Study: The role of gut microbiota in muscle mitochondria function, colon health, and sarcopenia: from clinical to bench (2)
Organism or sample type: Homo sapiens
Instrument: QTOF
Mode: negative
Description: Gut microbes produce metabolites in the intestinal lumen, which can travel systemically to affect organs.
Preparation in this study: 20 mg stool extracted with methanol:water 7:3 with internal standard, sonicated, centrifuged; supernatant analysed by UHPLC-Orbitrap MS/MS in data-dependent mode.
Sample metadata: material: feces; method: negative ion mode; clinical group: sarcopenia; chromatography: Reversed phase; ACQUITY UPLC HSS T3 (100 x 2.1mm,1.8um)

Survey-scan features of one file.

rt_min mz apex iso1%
0.68 485.048 4.8e3 51
0.69 343.037 8.2e4 28
0.69 301.026 6.3e3 33
0.69 359.014 5.8e3 -
0.69 249.978 5.1e3 -
0.69 429.120 4.7e3 37
0.69 189.957 3.0e3 -
0.70 145.098 1.1e4 5
0.71 141.017 6.8e3 -
0.71 538.991 6.3e3 37
0.71 523.017 3.2e3 39
0.71 441.014 2.8e3 31
0.71 243.075 2.0e3 -
0.72 201.026 1.4e5 12
0.72 96.960 2.9e4 -
0.72 299.003 1.0e4 18
0.72 283.028 1.0e4 16
0.72 287.110 6.9e3 21
0.72 156.991 6.3e3 -
0.72 396.979 4.5e3 21
0.72 157.035 4.3e3 -
0.72 178.951 3.4e3 -
0.72 381.005 3.1e3 21
0.72 385.086 2.2e3 30
0.72 478.982 1.9e3 -
0.73 214.020 2.3e3 -
0.74 132.031 1.8e4 4
0.74 88.041 9.2e3 -
0.74 193.035 1.9e3 -
0.75 146.046 4.7e4 4
0.75 215.033 2.1e4 7
0.75 102.056 9.1e3 -
0.75 176.981 5.5e3 16
0.75 174.088 4.3e3 -
0.75 377.085 4.1e3 -
0.75 128.036 3.6e3 -
0.75 197.013 2.0e3 -
0.76 139.007 3.6e3 -
0.77 343.037 4.6e4 29
0.77 228.036 5.2e3 18
0.77 301.026 4.1e3 -
0.77 372.062 2.7e3 32
0.77 244.014 2.1e3 -
0.77 359.015 1.3e4 19
0.77 230.051 5.7e3 18
0.77 441.014 2.7e3 30
0.77 374.992 1.9e3 -
0.78 201.026 2.1e5 12
0.78 217.003 3.8e4 4
0.78 299.003 1.5e4 13
0.78 283.028 7.8e3 20
0.78 538.991 6.3e3 31
0.78 157.035 5.5e3 16
0.78 381.004 3.1e3 -
0.78 287.110 2.5e3 24
0.78 456.992 2.4e3 24
0.78 184.002 2.2e3 -
0.78 554.968 2.1e3 -
0.78 173.013 2.0e3 -
0.78 636.967 1.9e3 -
0.78 314.980 1.9e3 -
0.79 156.991 1.2e4 4
0.79 396.979 7.9e3 19
0.79 141.016 6.6e3 -
0.79 494.956 4.6e3 20
0.79 478.981 2.7e3 -
0.80 256.068 2.4e3 -
0.80 258.082 2.0e3 23
0.81 59.015 1.2e4 -
0.81 152.083 7.0e3 -
0.81 110.073 3.3e3 -
0.81 71.014 2.4e3 -
0.81 980.013 1.9e3 19
0.82 114.056 1.0e4 6
0.82 89.025 6.5e3 -
0.82 131.082 6.0e3 -
0.82 159.078 5.3e3 -
0.82 120.063 5.3e3 -
0.82 118.051 3.8e3 -
0.82 101.025 3.3e3 -
0.82 119.035 3.0e3 -
0.82 113.025 2.6e3 -
0.82 102.056 7.3e3 -
0.82 187.109 5.8e3 -
0.82 173.093 3.6e3 -
0.82 172.062 3.0e3 -
0.82 179.056 2.9e3 -
0.82 228.099 2.3e3 -
0.82 217.119 2.1e3 -
0.82 260.078 1.9e3 -
0.83 116.072 4.8e4 3
0.83 146.046 2.5e4 4
0.83 128.036 1.4e4 4
0.83 112.986 1.3e4 -
0.83 132.030 4.9e3 -
0.83 244.094 4.7e3 -
0.83 174.041 2.6e3 -
0.83 85.030 2.0e3 -
0.83 251.077 1.9e3 -
0.84 202.072 5.6e3 -
0.84 133.015 4.6e3 -
0.84 214.083 2.7e3 -
0.84 245.114 2.5e3 -
0.84 147.030 2.5e3 -
0.84 290.088 2.4e3 -
0.84 161.045 2.3e3 -
0.84 115.004 2.2e3 -
0.84 201.124 2.1e3 -
0.84 137.036 1.9e3 -
0.85 184.073 2.6e4 6
0.85 140.083 1.7e4 6
0.85 292.103 4.4e3 -
0.85 303.120 3.2e3 17
0.85 128.072 2.9e3 -
0.85 222.992 2.4e3 -
0.86 188.056 1.2e4 5
0.86 243.062 2.4e3 -
0.87 111.021 4.0e3 -
0.87 135.031 3.4e3 -
0.87 151.026 3.8e3 -
0.87 180.067 1.9e3 -
0.90 201.025 5.2e4 13
0.90 343.037 5.0e4 27
0.90 346.012 3.8e4 23
0.90 359.014 1.5e4 17
0.90 501.025 4.5e3 38
0.90 485.048 3.7e3 52
0.90 318.992 3.0e3 33
0.90 157.035 2.7e3 18
0.90 176.981 2.6e3 -
0.90 301.026 2.4e3 -
0.90 517.003 2.3e3 25
0.91 217.003 3.4e4 5
0.91 204.000 7.7e3 17
0.91 361.988 4.4e3 20
0.91 348.986 4.0e3 29
0.91 374.991 3.9e3 -
0.91 173.013 2.5e3 -
0.91 219.978 2.4e3 -
0.92 206.975 2.4e3 -
0.95 78.035 2.2e3 -
0.97 122.025 2.1e3 -
0.98 130.088 6.0e3 -
1.01 249.978 2.5e3 -
1.01 189.957 2.4e3 -
1.07 137.036 2.1e3 -
1.08 93.047 2.7e3 -
1.09 195.811 6.4e3 -
1.09 160.842 6.4e3 -
1.09 162.840 5.7e3 -
1.09 219.847 3.2e3 -
1.09 141.868 2.7e3 -
1.09 221.846 1.9e3 -
1.10 197.808 8.6e3 -
1.10 199.805 3.8e3 -
1.11 148.044 4.3e3 -
1.12 135.031 3.7e4 4
1.12 180.067 1.6e4 7
1.12 188.056 1.5e4 6
1.12 122.025 1.1e4 5
1.12 78.035 9.6e3 7
1.12 111.020 6.5e3 -
1.12 303.119 2.5e3 -
1.12 92.026 2.4e3 -
1.12 245.114 2.2e3 -
1.12 217.119 2.1e3 -
1.12 128.036 2.1e3 -
1.13 61.989 4.3e3 -
1.13 89.025 2.5e3 -
1.13 133.015 2.1e3 -
1.14 151.026 1.1e5 3
1.14 306.058 5.8e3 10
1.14 108.020 4.8e3 -
1.14 279.038 4.4e3 10
1.14 292.103 2.8e3 16
1.15 243.062 6.0e3 11
1.18 168.047 2.4e3 -
1.19 160.062 2.2e3 -
1.20 130.088 1.3e5 4
1.23 102.028 2.9e3 -
1.24 121.045 3.4e4 4
1.24 77.055 7.0e3 6
1.25 245.909 2.8e3 -
1.26 117.020 7.4e3 6
1.26 283.883 2.4e3 -
1.26 281.885 2.3e3 -
1.26 247.906 2.0e3 -
1.29 267.074 3.7e4 9
1.30 227.067 2.7e3 -
1.30 135.031 2.6e3 -
1.32 282.084 3.0e3 -
1.42 96.960 5.1e4 -
1.43 103.040 2.4e3 -
1.44 251.078 1.0e4 11
1.45 202.072 2.1e3 -
1.48 143.865 2.6e3 -
1.50 266.089 3.8e3 15
1.56 215.886 2.1e3 13
1.58 283.068 2.4e3 -
1.60 181.036 2.0e3 -
